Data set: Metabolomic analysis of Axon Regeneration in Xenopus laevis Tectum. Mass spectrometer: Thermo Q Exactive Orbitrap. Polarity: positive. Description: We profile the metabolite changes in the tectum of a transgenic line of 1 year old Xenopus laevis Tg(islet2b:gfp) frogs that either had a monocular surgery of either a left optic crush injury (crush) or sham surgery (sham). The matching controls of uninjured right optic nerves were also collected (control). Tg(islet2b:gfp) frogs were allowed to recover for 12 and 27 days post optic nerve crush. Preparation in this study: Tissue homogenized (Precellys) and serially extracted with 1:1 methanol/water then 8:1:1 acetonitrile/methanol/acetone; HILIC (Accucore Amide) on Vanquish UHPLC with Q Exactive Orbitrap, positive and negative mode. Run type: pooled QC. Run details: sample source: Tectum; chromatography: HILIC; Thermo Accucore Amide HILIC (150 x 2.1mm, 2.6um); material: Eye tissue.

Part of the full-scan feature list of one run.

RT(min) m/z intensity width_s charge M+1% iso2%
2.02 421.316 7.9e5 4 1 23 -
2.02 462.348 7.8e5 5 - - -
2.02 393.284 7.6e5 6 - - -
2.02 346.309 7.4e5 5 1 21 -
2.02 268.211 7.4e5 4 - - -
2.02 141.138 7.3e5 4 - - -
2.02 313.320 7.2e5 4 1 16 -
2.02 118.086 7.2e5 5 - - -
2.02 261.130 7.0e5 3 - - -
2.02 365.156 7.0e5 3 - - -
2.02 708.509 6.9e5 6 1 48 -
2.02 328.232 6.9e5 4 - - -
2.02 497.234 6.9e5 3 - - -
2.02 654.396 6.7e5 4 1 59 -
2.02 79.990 6.7e5 4 - - -
2.02 217.104 6.7e5 6 - - -
2.02 692.404 6.6e5 4 1 22 -
2.02 440.408 6.5e5 4 - - -
2.02 648.378 6.4e5 4 1 35 -
2.02 314.304 6.4e5 4 - - -
2.02 400.304 6.3e5 5 - - -
2.02 239.148 6.3e5 5 - - -
2.02 220.090 6.2e5 6 - - -
2.02 453.208 6.1e5 3 - - -
2.02 330.226 6.0e5 5 - - -
2.02 132.102 5.9e5 4 - - -
2.02 604.352 5.9e5 4 - - -
2.02 664.460 5.8e5 3 1 53 -
2.02 349.182 5.4e5 3 - - -
2.02 432.237 5.2e5 4 - - -
2.02 353.144 5.2e5 5 1 27 -
2.02 326.377 5.2e5 6 - - -
2.02 139.050 5.2e5 4 - - -
2.02 541.260 4.9e5 3 - - -
2.02 263.088 4.9e5 5 - - -
2.02 338.260 4.7e5 6 - - -
2.02 124.082 4.6e5 132 - - -
2.02 462.240 4.5e5 6 - - -
2.02 258.278 4.5e5 4 - - -
2.02 434.265 4.5e5 6 - - -
2.02 196.205 4.4e5 5 - - -
2.02 366.291 4.2e5 3 - - -
2.02 123.055 4.1e5 4 - - -
2.02 168.065 4.0e5 5 - - -
2.02 629.312 4.0e5 3 - - -
2.02 429.371 4.0e5 4 - - -
2.02 179.063 3.9e5 4 - - -
2.02 348.325 3.9e5 5 - - -
2.02 368.424 3.9e5 6 - - -
2.02 578.903 3.8e5 3 - - -
2.02 182.190 3.8e5 4 - - -
2.02 560.326 3.6e5 5 - - -
2.02 337.145 3.6e5 6 - - -
2.02 369.350 3.6e5 3 - - -
2.02 483.164 3.6e5 4 - - -
2.02 328.138 3.5e5 5 - - -
2.02 430.242 3.5e5 3 - - -
2.02 680.478 3.5e5 4 1 43 -
2.02 173.107 3.4e5 5 - - -
2.02 277.104 3.3e5 7 - - -
2.02 482.403 3.3e5 3 - - -
2.02 277.077 3.2e5 5 - - -
2.02 202.180 3.1e5 6 - - -
2.02 350.325 3.1e5 6 - - -
2.02 270.314 3.0e5 4 - - -
2.02 372.258 3.0e5 6 - - -
2.02 708.487 3.0e5 6 - - -
2.02 206.102 2.9e5 5 - - -
2.02 285.327 2.9e5 6 - - -
2.02 742.447 2.9e5 6 - - -
2.02 416.226 2.9e5 3 - - -
2.02 277.113 2.9e5 7 - - -
2.02 464.345 2.8e5 3 - - -
2.02 569.312 2.7e5 4 - - -
2.02 428.336 2.7e5 6 - - -
2.02 613.338 2.7e5 3 - - -
2.02 380.336 2.7e5 3 - - -
2.02 796.539 2.6e5 5 - - -
2.02 786.473 2.6e5 13 - - -
2.02 438.377 2.6e5 7 - - -
2.02 468.388 2.5e5 3 - - -
2.02 252.143 2.5e5 14 - - -
2.02 219.094 2.4e5 6 - - -
2.02 272.294 2.3e5 7 - - -
2.02 399.249 2.2e5 5 - - -
2.02 322.134 2.1e5 3 - - -
2.02 468.439 2.1e5 3 - - -
2.02 283.174 2.1e5 7 - - -
2.02 195.149 2.1e5 3 - - -
2.02 752.512 2.1e5 3 - - -
2.02 190.107 2.0e5 6 - - -
2.02 299.120 1.9e5 6 - - -
2.02 444.307 1.9e5 3 - - -
2.02 71.082 1.8e5 3 - - -
2.02 233.174 1.8e5 5 - - -
2.02 390.239 1.7e5 5 - - -
2.02 516.300 1.6e5 3 - - -
2.02 146.980 1.5e5 9 - - -
2.02 342.211 1.5e5 7 - - -
2.02 182.103 1.5e5 8 - - -
2.02 449.347 1.5e5 4 - - -
2.02 168.123 1.5e5 21 - - -
2.02 67.597 1.4e5 3 - - -
2.02 512.414 1.4e5 4 - - -
2.02 597.909 1.3e5 3 - - -
2.02 336.309 1.3e5 3 - - -
2.02 200.237 1.2e5 4 - - -
2.02 366.320 1.2e5 3 - - -
2.02 789.348 1.2e5 15 - - -
2.02 737.433 1.1e5 3 - - -
2.02 199.001 9.5e4 5 - - -
2.02 356.278 9.4e4 15 - - -
2.02 107.060 9.3e4 60 - - -
2.04 112.051 6.4e4 8 - - -
2.05 100.087 1.1e6 8 - - -
2.05 122.081 3.0e5 10 - - -
2.05 86.024 1.5e5 19 - - -
2.05 96.058 1.4e5 31 - - -
2.05 87.704 1.3e5 15 - - -
2.07 420.330 1.6e5 25 - - -
2.07 179.148 1.3e5 15 - - -
2.07 87.708 9.9e4 14 - - -
2.09 106.086 2.8e5 37 - - -
2.09 440.266 1.1e5 50 - - -
2.09 108.068 7.6e4 8 - - -
2.11 87.707 9.4e4 23 - - -
2.11 251.204 7.0e4 53 - - -
2.12 84.058 7.1e5 8 - - -
2.12 106.053 1.5e5 6 - - -
2.12 789.365 1.5e5 10 - - -
2.12 441.411 6.7e4 13 - - -
2.14 116.071 9.5e4 31 - - -
2.16 452.320 7.7e4 5 - - -
2.17 146.117 1.5e6 4 - - -
2.17 69.045 1.1e6 6 - - -
2.17 100.087 1.0e6 5 - - -
2.17 167.154 9.0e5 4 - - -
2.17 282.315 8.9e5 4 - - -
2.17 298.185 2.5e5 7 - - -
2.17 261.130 2.4e5 4 - - -
2.17 143.081 1.7e5 20 - - -
2.17 180.087 1.7e5 5 - - -
2.17 430.242 1.0e5 6 - - -
2.17 213.152 9.8e4 6 - - -
2.17 287.340 7.6e4 6 - - -
2.19 91.113 4.3e5 19 - - -
2.19 210.133 1.6e5 31 - - -
2.19 675.437 1.6e5 18 - - -
2.19 94.053 1.4e5 51 - - -
2.19 322.294 1.2e5 17 - - -
2.19 220.205 1.1e5 48 - - -
2.19 291.215 9.1e4 10 - - -
2.19 171.149 8.6e4 12 - - -
2.19 87.708 7.5e4 16 - - -
2.19 178.122 7.2e4 6 - - -
2.21 87.709 8.4e4 12 - - -
2.23 72.081 2.1e5 19 - - -
2.24 152.081 6.0e5 30 - - -
2.24 119.085 1.6e5 3 - - -
2.24 207.075 1.3e5 10 - - -
2.24 217.077 1.3e5 12 - - -
2.24 798.505 1.0e5 14 - - -
2.24 387.086 9.9e4 18 - - -
2.24 220.117 8.6e4 24 - - -
2.24 176.091 7.9e4 8 - - -
2.24 172.133 6.6e4 12 - - -
2.26 168.076 5.4e4 20 - - -
2.28 352.181 1.6e6 6 1 25 -
2.28 132.102 1.3e6 5 - - -
2.28 139.123 1.2e6 5 - - -
2.28 532.383 1.2e6 5 1 33 -
2.28 228.268 1.1e6 5 1 15 -
2.28 488.357 1.1e6 4 1 25 -
2.28 576.409 1.0e6 5 - - -
2.28 118.123 9.9e5 6 - - -
2.28 308.242 9.8e5 5 - - -
2.28 111.092 9.8e5 6 - - -
2.28 118.086 9.6e5 5 - - -
2.28 620.435 9.3e5 4 1 32 -
2.28 313.320 9.1e5 4 1 21 -
2.28 79.990 9.1e5 4 - - -
2.28 522.318 8.9e5 4 1 20 -
2.28 566.344 8.9e5 5 1 26 28
2.28 233.201 8.6e5 5 1 19 -
2.28 388.392 8.2e5 5 1 22 -
2.28 305.156 8.1e5 5 - - -
2.28 610.370 8.0e5 4 - - -
2.28 326.377 8.0e5 5 1 27 -
2.28 314.304 7.6e5 6 1 20 -
2.28 414.146 7.3e5 5 1 20 -
2.28 444.330 7.1e5 5 1 24 -
2.28 342.336 6.9e5 4 - - -
2.28 478.291 6.8e5 4 - - -
2.28 318.278 6.3e5 4 - - -
2.28 251.184 6.1e5 38 - - -
2.28 328.232 6.0e5 6 - - -
2.28 239.148 6.0e5 5 - - -
2.28 312.289 5.9e5 4 - - -
2.28 217.104 5.9e5 5 - - -
2.28 664.461 5.8e5 5 1 35 -
